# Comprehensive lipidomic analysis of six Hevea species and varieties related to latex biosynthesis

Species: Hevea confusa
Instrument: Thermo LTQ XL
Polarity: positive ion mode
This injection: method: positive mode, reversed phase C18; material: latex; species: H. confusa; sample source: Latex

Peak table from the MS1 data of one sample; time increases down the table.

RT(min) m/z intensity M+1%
18.52 339.3 2.4e3 -
18.59 697.5 6.1e3 -
18.59 578.5 5.3e3 -
18.65 695.5 6.6e3 -
18.65 1146.6 4.2e3 -
18.72 786.6 1.1e4 35
18.72 341.3 4.1e3 -
18.72 1004.3 3.8e3 -
18.79 746.5 5.7e3 -
18.85 746.5 9.7e3 56
18.85 701.5 7.6e3 42
18.85 761.4 5.3e3 -
18.85 219.2 4.2e3 -
18.92 1258.6 7.1e3 -
18.92 225.0 2.8e3 -
18.99 790.4 5.5e3 -
18.99 739.5 4.5e3 -
19.06 753.6 9.0e3 -
19.06 445.1 5.4e3 -
19.13 729.4 6.2e3 -
19.13 223.1 5.9e3 -
19.13 532.4 5.3e3 -
19.19 667.5 5.6e3 -
19.19 821.6 4.1e3 -
19.19 913.7 3.5e3 -
19.26 221.1 3.5e3 -
19.33 299.1 4.3e3 -
19.33 331.2 3.7e3 -
19.33 249.2 3.1e3 -
19.33 430.1 2.3e3 -
19.40 1016.6 2.8e3 -
19.43 383.3 7.3e3 -
19.43 1011.5 5.5e3 -
19.43 203.1 2.2e3 -
19.43 1038.6 2.1e3 -
19.44 513.5 5.6e3 -
19.44 762.3 4.9e3 -
19.44 595.5 3.6e3 -
19.44 209.1 3.6e3 -
19.44 746.6 3.2e3 -
19.46 1003.3 5.7e3 -
19.46 401.1 4.3e3 -
19.46 808.2 4.0e3 -
19.46 497.2 3.6e3 -
19.46 832.7 2.7e3 -
19.46 487.3 2.5e3 -
19.49 691.5 5.2e3 -
19.49 860.7 4.3e3 -
19.49 349.2 3.9e3 -
19.49 523.5 3.8e3 -
19.50 537.5 5.5e3 -
19.50 359.0 4.8e3 -
19.50 613.5 4.5e3 -
19.50 714.6 2.8e3 -
19.74 663.1 1.1e4 -
19.74 663.2 1.0e4 -
19.74 663.2 9.1e3 -
19.74 663.1 9.0e3 -
19.74 663.1 8.2e3 -
19.74 663.0 7.9e3 -
19.74 663.1 7.9e3 -
19.74 519.2 6.8e3 -
19.74 639.2 5.5e3 -
19.80 1146.6 7.4e3 -
20.06 523.5 4.0e3 -
20.13 728.6 4.7e3 -
20.20 355.1 9.9e3 -
20.20 429.1 8.1e3 -
20.20 219.2 4.6e3 -
20.20 415.1 4.6e3 -
20.20 746.5 3.9e3 -
20.27 1259.6 4.8e3 -
20.27 747.5 3.9e3 -
20.34 780.6 1.0e4 -
20.34 682.6 9.4e3 68
20.34 737.2 3.7e3 -
20.47 223.1 6.1e3 -
20.54 868.6 6.1e3 -
20.54 219.2 4.5e3 -
20.54 487.3 2.8e3 -
20.54 537.5 2.7e3 -
20.54 203.1 2.2e3 -
20.61 698.6 5.9e3 66
20.61 1143.7 5.8e3 -
20.61 1012.5 2.2e3 -
20.68 636.5 9.6e3 -
20.68 664.6 9.3e3 57
20.68 217.2 3.2e3 -
20.68 619.5 2.8e3 -
20.75 646.6 8.1e3 -
20.75 742.6 7.6e3 -
20.75 542.5 6.7e3 -
20.75 598.6 6.3e3 -
20.75 537.4 6.0e3 -
20.75 714.6 5.3e3 -
20.75 719.5 5.1e3 -
20.75 225.0 3.4e3 -
20.81 689.5 6.7e3 -
20.88 1079.3 3.4e3 -
20.95 281.1 4.1e3 -
